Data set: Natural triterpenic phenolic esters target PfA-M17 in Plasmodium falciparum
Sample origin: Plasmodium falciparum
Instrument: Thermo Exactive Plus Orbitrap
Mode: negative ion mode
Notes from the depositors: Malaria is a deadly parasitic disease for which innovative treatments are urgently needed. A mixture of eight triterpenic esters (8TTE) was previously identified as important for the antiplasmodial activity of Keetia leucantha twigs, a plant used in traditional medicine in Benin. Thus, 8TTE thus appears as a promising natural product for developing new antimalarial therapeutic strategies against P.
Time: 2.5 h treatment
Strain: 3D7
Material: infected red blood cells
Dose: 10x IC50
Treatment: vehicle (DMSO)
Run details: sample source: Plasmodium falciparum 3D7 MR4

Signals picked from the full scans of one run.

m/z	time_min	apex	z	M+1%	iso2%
371.290	20.18	3.8e6	1	21	-
338.269	20.18	1.6e6	1	23	-
378.263	20.18	1.4e6	1	26	-
484.373	20.18	1.1e6	-	-	-
654.540	20.18	9.9e5	1	43	-
433.343	20.18	8.8e5	-	-	-
350.280	20.18	7.9e5	-	-	-
391.259	20.18	7.8e5	-	-	-
448.305	20.18	7.8e5	-	-	-
311.269	20.18	7.6e5	-	-	-
457.326	20.18	6.0e5	-	-	-
400.232	20.18	5.1e5	-	-	-
447.285	20.18	4.8e5	-	-	-
329.279	20.18	4.7e5	-	-	-
323.269	20.18	4.6e5	-	-	-
460.329	20.18	4.4e5	-	-	-
345.274	20.18	3.7e5	-	-	-
413.336	20.18	3.6e5	-	-	-
318.183	20.19	4.1e6	1	17	31
509.357	20.19	2.0e6	1	29	-
453.295	20.19	1.8e6	1	25	-
555.435	20.19	8.0e5	-	-	-
255.207	20.19	7.1e5	-	-	-
429.368	20.19	6.5e5	-	-	-
413.373	20.19	6.2e5	-	-	-
424.353	20.19	6.0e5	-	-	-
470.394	20.19	6.0e5	-	-	-
424.305	20.19	5.4e5	-	-	-
497.394	20.19	4.2e5	-	-	-
362.232	20.19	4.1e5	-	-	-
286.237	20.19	3.7e5	-	-	-
283.263	20.20	1.9e6	1	22	-
393.347	20.20	8.6e5	-	-	-
624.493	20.20	8.4e5	1	35	-
636.493	20.20	5.1e5	-	-	-
464.300	20.20	4.8e5	-	-	-
503.393	20.20	4.6e5	-	-	-
349.285	20.20	4.5e5	-	-	-
499.373	20.20	3.9e5	-	-	-
497.358	20.20	3.9e5	-	-	-
626.509	20.20	3.8e5	-	-	-
435.284	20.21	2.6e6	1	24	-
622.477	20.21	1.8e6	1	30	-
405.274	20.21	1.7e6	1	24	-
376.230	20.21	1.5e6	-	-	-
554.524	20.21	1.4e6	1	38	-
386.290	20.21	9.1e5	-	-	-
331.227	20.21	8.8e5	-	-	-
330.263	20.21	7.7e5	-	-	-
375.234	20.21	7.2e5	-	-	-
410.290	20.21	6.9e5	-	-	-
482.358	20.21	6.4e5	-	-	-
541.420	20.21	6.1e5	-	-	-
596.425	20.21	5.0e5	-	-	-
664.561	20.21	4.7e5	-	-	-
565.420	20.21	4.3e5	-	-	-
550.420	20.21	3.9e5	-	-	-
343.295	20.21	3.9e5	-	-	-
491.287	20.21	3.9e5	-	-	-
610.477	20.21	3.8e5	-	-	-
407.248	20.21	3.8e5	-	-	-
268.154	20.21	3.7e5	-	-	-
568.466	20.21	3.6e5	-	-	-
429.295	20.21	3.4e6	1	23	-
465.368	20.21	3.3e6	1	29	-
375.263	20.21	2.2e6	1	26	-
640.488	20.21	2.0e6	1	39	-
412.269	20.21	1.9e6	1	23	-
262.180	20.21	1.6e6	1	19	-
380.243	20.21	1.5e6	-	-	-
390.264	20.21	1.3e6	-	-	-
398.289	20.21	9.3e5	-	-	-
685.582	20.21	4.9e5	-	-	-
368.290	20.21	4.2e5	-	-	-
422.289	20.22	2.2e6	1	24	-
405.251	20.22	1.3e6	-	-	-
277.227	20.22	9.1e5	-	-	-
447.321	20.22	6.5e5	-	-	-
708.514	20.22	6.2e5	-	-	-
515.331	20.22	6.0e5	-	-	-
328.228	20.22	4.6e5	-	-	-
360.273	20.22	4.2e5	-	-	-
609.446	20.22	3.8e5	-	-	-
408.274	20.23	2.8e6	1	23	-
347.232	20.23	1.1e6	-	-	-
496.399	20.23	4.6e5	-	-	-
481.399	20.23	4.1e5	-	-	-
570.446	20.24	1.3e6	1	33	-
356.279	20.24	5.0e5	-	-	-
307.238	20.24	4.0e5	-	-	-
551.477	20.24	3.6e5	-	-	-
401.300	20.25	2.2e6	1	23	-
474.389	20.25	1.3e6	-	-	-
310.238	20.25	1.1e6	-	-	-
493.363	20.25	8.4e5	-	-	-
580.467	20.25	8.2e5	-	-	-
450.345	20.25	8.1e5	-	-	-
362.252	20.25	5.4e5	-	-	-
408.310	20.25	4.6e5	-	-	-
384.285	20.25	4.4e5	-	-	-
566.451	20.25	4.4e5	-	-	-
593.524	20.25	3.7e5	-	-	-
346.201	20.26	2.3e6	1	18	-
345.230	20.26	2.1e6	1	17	31
302.188	20.26	2.0e6	1	22	36
410.253	20.26	1.3e6	1	23	-
473.277	20.26	1.2e6	1	24	34
444.306	20.26	7.5e5	-	-	-
497.321	20.26	6.8e5	-	-	-
339.300	20.26	5.6e5	-	-	-
459.367	20.26	5.3e5	-	-	-
337.206	20.26	5.1e5	-	-	-
347.209	20.26	4.0e5	-	-	-
463.316	20.27	3.9e6	1	31	-
350.232	20.27	3.5e6	1	25	-
469.326	20.27	1.4e6	1	28	-
360.252	20.27	5.2e5	-	-	-
456.314	20.27	3.9e5	-	-	-
382.277	20.27	3.7e5	-	-	-
371.253	20.28	3.2e6	-	-	-
387.285	20.28	2.0e6	1	22	-
326.243	20.28	1.2e6	-	-	-
401.264	20.28	8.6e5	-	-	-
272.222	20.28	7.9e5	-	-	-
439.271	20.28	7.2e5	-	-	-
380.327	20.28	5.2e5	-	-	-
334.285	20.29	3.5e6	1	24	-
370.261	20.29	3.4e6	1	21	48
334.237	20.29	2.3e6	1	23	-
313.248	20.29	2.0e6	1	18	-
437.300	20.29	1.8e6	1	27	-
335.269	20.29	1.3e6	1	22	-
373.261	20.29	1.3e6	-	-	-
386.301	20.29	1.1e6	-	-	-
267.207	20.29	9.7e5	-	-	-
410.301	20.29	9.5e5	1	26	-
580.430	20.29	8.3e5	1	37	-
320.306	20.29	7.5e5	-	-	-
442.335	20.29	4.5e5	-	-	-
422.337	20.29	4.2e5	-	-	-
349.225	20.29	4.2e5	-	-	-
471.305	20.29	3.8e5	-	-	-
381.238	20.29	3.7e5	-	-	-
349.248	20.30	2.7e6	1	24	-
329.243	20.30	1.3e6	1	22	-
452.373	20.30	7.3e5	-	-	-
383.326	20.30	6.9e5	-	-	-
485.394	20.30	4.6e5	-	-	-
302.232	20.31	3.8e6	1	17	-
326.305	20.31	2.6e6	-	-	-
411.357	20.32	3.5e6	1	25	-
341.279	20.32	1.2e6	1	21	-
447.334	20.32	6.3e5	-	-	-
277.180	20.32	3.8e5	-	-	-
433.245	20.33	7.8e5	-	-	-
443.383	20.33	6.2e5	-	-	-
468.367	20.33	3.9e5	-	-	-
416.263	20.34	1.6e6	1	24	-
619.433	20.34	1.5e6	1	38	-
416.300	20.34	4.3e5	-	-	-
320.180	20.35	3.9e5	-	-	-
333.230	20.35	2.8e6	-	-	-
466.363	20.35	1.2e6	1	27	-
298.237	20.35	1.1e6	-	-	-
335.227	20.35	9.5e5	-	-	-
269.211	20.35	6.2e5	-	-	-
370.270	20.35	4.1e5	-	-	-
386.309	20.35	3.8e5	-	-	-
266.147	20.35	3.7e5	-	-	-
340.211	20.36	2.6e6	1	20	-
461.300	20.36	1.6e6	1	35	-
423.285	20.36	1.4e6	1	26	-
439.352	20.36	1.2e6	1	25	-
368.198	20.36	5.7e5	-	-	-
420.274	20.36	3.9e5	-	-	-
377.237	20.36	3.7e5	-	-	-
375.240	20.37	1.2e6	-	-	-
331.259	20.37	6.3e5	-	-	-
465.295	20.38	1.5e6	1	30	-
279.243	20.38	1.1e6	-	-	-
308.222	20.39	1.7e6	1	18	-
381.311	20.39	4.5e5	-	-	-
442.327	20.39	4.2e5	-	-	-
459.367	20.39	3.7e5	-	-	-
437.337	20.40	1.8e6	1	27	-
568.540	20.40	1.2e6	1	40	-
263.164	20.40	9.1e5	1	17	-
364.259	20.40	7.8e5	-	-	-
436.269	20.40	5.2e5	-	-	-
265.180	20.40	5.0e5	-	-	-
297.152	20.41	2.7e6	1	16	-
455.420	20.41	1.5e6	1	27	-
400.269	20.41	5.9e5	-	-	-
355.295	20.42	1.7e6	1	22	-
254.248	20.42	8.1e5	-	-	-
496.410	20.42	4.0e5	-	-	-
289.155	20.44	3.7e5	-	-	-
368.243	20.46	4.0e6	1	22	-
537.389	20.46	6.0e5	1	28	-
404.219	20.46	4.7e5	-	-	-
389.243	20.46	3.8e5	-	-	-
397.306	20.47	3.3e6	1	27	-
250.180	20.47	1.1e6	-	-	-
407.290	20.48	2.5e6	1	24	-
393.347	20.48	1.4e6	1	27	-
337.285	20.48	1.2e6	1	19	-
373.261	20.48	9.5e5	-	-	-
372.274	20.48	9.0e5	1	22	-
348.264	20.48	3.6e5	-	-	-
467.311	20.49	1.1e6	1	27	-
428.263	20.49	6.1e5	-	-	-
427.235	20.49	4.9e5	-	-	-
280.227	20.49	4.4e5	-	-	-
414.296	20.50	2.5e6	1	21	-
481.399	20.50	1.2e6	1	32	-
401.256	20.50	1.1e6	-	-	-
371.326	20.50	1.0e6	1	20	-
414.332	20.50	8.2e5	1	28	-
479.311	20.50	8.2e5	1	33	-
366.264	20.50	7.9e5	1	21	-
320.199	20.50	6.2e5	-	-	-
337.207	20.50	4.4e5	-	-	-
475.316	20.50	4.3e5	-	-	-
437.373	20.50	4.1e5	-	-	-
397.342	20.50	4.1e5	-	-	-
494.394	20.50	3.9e5	-	-	-
387.249	20.50	3.8e5	-	-	-
256.191	20.50	1.2e6	-	-	-
363.264	20.50	9.2e5	-	-	-
447.306	20.50	5.9e5	-	-	-
305.175	20.50	5.7e5	-	-	-
403.272	20.50	5.2e5	-	-	-
374.305	20.50	5.0e5	-	-	-
447.322	20.50	4.5e5	-	-	-
271.227	20.50	4.3e5	-	-	-
414.248	20.50	3.9e5	-	-	-
479.347	20.50	3.7e5	-	-	-
640.488	20.52	4.8e5	-	-	-
706.535	20.52	4.7e5	1	40	-
471.342	20.53	6.3e5	1	24	-
535.373	20.53	5.5e5	1	36	-
424.342	20.53	5.3e5	-	-	-
445.276	20.53	4.8e5	-	-	-
430.363	20.53	4.7e5	-	-	-
744.552	20.53	3.7e5	-	-	-
300.217	20.54	1.7e6	1	18	-
262.180	20.54	1.3e6	1	17	-
446.272	20.54	9.6e5	-	-	-
710.530	20.54	5.3e5	1	44	-
402.265	20.54	4.4e5	-	-	-
269.222	20.55	2.7e6	1	16	-
389.280	20.55	1.1e6	1	27	-
265.227	20.55	4.7e5	-	-	-
402.284	20.55	4.7e5	-	-	-
353.316	20.55	3.8e5	-	-	-
708.514	20.55	3.7e5	-	-	-
346.258	20.56	3.9e6	1	19	-
416.264	20.56	1.5e6	1	24	-
322.238	20.56	1.3e6	1	22	-
477.332	20.56	7.5e5	1	29	-
778.556	20.56	3.8e5	-	-	-
480.342	20.56	3.7e5	-	-	-
454.327	20.57	9.3e5	1	25	-
333.238	20.57	5.3e5	-	-	-
450.345	20.58	8.3e5	-	-	-
491.347	20.58	6.6e5	1	25	-
474.389	20.59	9.3e5	1	28	-
392.243	20.59	8.2e5	1	23	-
461.321	20.59	5.4e5	-	-	-
523.373	20.60	3.7e6	1	31	-
316.248	20.60	5.0e5	-	-	-
414.368	20.60	3.7e5	-	-	-
370.258	20.61	2.5e6	1	22	-
440.311	20.61	7.6e5	1	25	-
327.264	20.61	4.9e5	-	-	-
383.290	20.62	2.4e6	1	21	-
309.173	20.62	1.2e6	-	-	-
403.235	20.62	7.4e5	-	-	-
331.238	20.62	6.5e5	-	-	-
389.256	20.63	2.3e6	1	16	29
449.300	20.63	1.9e6	1	28	-
252.159	20.63	1.6e6	1	16	-
264.196	20.63	1.2e6	1	17	-
476.384	20.63	1.0e6	1	32	-
368.262	20.63	6.6e5	-	-	-
511.373	20.63	6.0e5	1	33	-
457.399	20.63	4.6e5	-	-	-
385.342	20.64	3.6e6	1	24	-
348.253	20.64	2.9e6	1	24	-
307.238	20.64	1.3e6	1	22	-
321.253	20.64	8.7e5	-	-	-
459.298	20.64	8.5e5	1	27	28
443.311	20.64	7.1e5	1	23	-
333.254	20.64	6.7e5	-	-	-
447.359	20.64	5.2e5	-	-	-
473.321	20.64	4.2e5	-	-	-
361.261	20.65	2.1e6	1	22	29
325.183	20.65	8.7e5	-	-	-
388.224	20.65	8.8e5	1	23	32
440.300	20.65	7.0e5	-	-	-
341.279	20.66	3.1e6	1	21	-
390.288	20.66	8.0e5	-	-	-
413.336	20.66	7.7e5	-	-	-
358.278	20.66	5.3e5	-	-	-
279.162	20.66	4.5e5	-	-	-
420.293	20.66	3.8e5	-	-	-
414.332	20.67	3.8e6	1	22	-
439.316	20.67	3.1e6	1	26	-
354.311	20.67	2.1e6	1	23	-
390.264	20.67	1.9e6	1	22	-
526.457	20.67	1.1e6	1	35	-
724.545	20.67	6.0e5	1	42	-
306.243	20.67	4.6e5	-	-	-
468.342	20.67	3.9e5	-	-	-
445.305	20.68	1.1e6	1	28	-
452.384	20.69	1.3e6	1	29	-
388.248	20.69	3.8e5	-	-	-
251.248	20.69	3.7e5	-	-	-
433.307	20.70	3.0e6	1	19	5
258.206	20.70	1.4e6	-	-	-
477.314	20.70	8.8e5	1	23	-
743.587	20.70	6.5e5	1	47	-
476.318	20.70	4.7e5	-	-	-
432.311	20.71	6.0e5	-	-	-
742.556	20.71	5.1e5	-	-	-
357.238	20.72	2.2e6	1	21	-
415.352	20.72	1.1e6	1	27	-
407.267	20.72	6.4e5	-	-	-
399.321	20.73	4.1e6	-	-	-
419.290	20.73	1.5e6	-	-	-
379.259	20.73	1.4e6	1	21	-
439.280	20.73	9.7e5	1	25	-
451.352	20.73	9.3e5	-	-	-
379.295	20.73	8.4e5	1	24	-
412.288	20.73	5.8e5	-	-	-
439.352	20.73	5.6e5	-	-	-
406.235	20.73	4.9e5	-	-	-
470.358	20.73	4.6e5	-	-	-
449.337	20.73	4.4e5	-	-	-
360.274	20.73	4.2e5	-	-	-
466.363	20.74	8.8e5	1	31	-
656.519	20.75	5.3e5	1	38	-
655.488	20.75	3.8e5	-	-	-
484.410	20.76	1.8e6	1	28	-
353.199	20.76	7.4e5	-	-	-
346.239	20.77	2.5e6	1	13	-
390.246	20.77	1.4e6	-	-	-
400.324	20.77	9.4e5	-	-	-
393.347	20.77	8.5e5	1	29	-
389.250	20.77	6.8e5	-	-	-
654.504	20.77	4.3e5	-	-	-
678.576	20.77	4.0e5	-	-	-
449.300	20.78	3.0e6	1	27	-
403.295	20.78	1.5e6	1	29	-
293.186	20.78	7.0e5	-	-	-
569.451	20.78	6.3e5	-	-	-
638.509	20.78	6.1e5	1	44	-
485.277	20.78	5.2e5	-	-	-
734.530	20.78	3.8e5	-	-	-
429.323	20.78	3.7e5	-	-	-
622.514	20.79	5.9e5	1	31	-
430.327	20.79	5.4e5	-	-	-
708.550	20.79	3.7e5	-	-	-
397.305	20.80	3.5e6	1	25	-
413.373	20.80	1.0e6	-	-	-
380.279	20.80	9.9e5	1	19	-
373.261	20.80	9.2e5	1	22	30
498.426	20.80	6.2e5	1	30	-
373.306	20.80	5.5e5	-	-	-
285.253	20.80	4.4e5	-	-	-
269.222	20.80	1.2e6	1	17	-
568.467	20.80	1.2e6	1	34	-
324.253	20.80	7.6e5	-	-	-
448.307	20.80	4.2e5	-	-	-
283.273	20.80	4.1e5	-	-	-
343.295	20.82	3.4e6	1	20	-
387.285	20.82	1.7e6	1	21	-
369.311	20.82	1.1e6	1	21	-
457.282	20.82	5.9e5	-	-	-
569.499	20.82	5.9e5	-	-	-
363.241	20.82	4.9e5	-	-	-
320.258	20.82	4.4e5	-	-	-
405.288	20.82	4.0e5	-	-	-
481.326	20.83	2.5e6	1	27	-
455.347	20.83	1.5e6	1	23	-
392.243	20.83	1.2e6	1	22	-
705.550	20.83	1.0e6	1	42	-
414.285	20.83	9.6e5	1	27	-
319.214	20.83	7.3e5	-	-	-
327.264	20.83	7.2e5	-	-	-
621.530	20.83	5.3e5	-	-	-
637.525	20.83	5.0e5	-	-	-
583.478	20.83	4.7e5	-	-	-
397.225	20.83	4.5e5	-	-	-
431.303	20.83	4.3e5	-	-	-
512.405	20.83	4.2e5	-	-	-
611.508	20.83	3.8e5	-	-	-
567.483	20.84	3.3e6	1	36	-
337.285	20.84	2.2e6	1	21	-
336.253	20.84	1.5e6	1	22	-
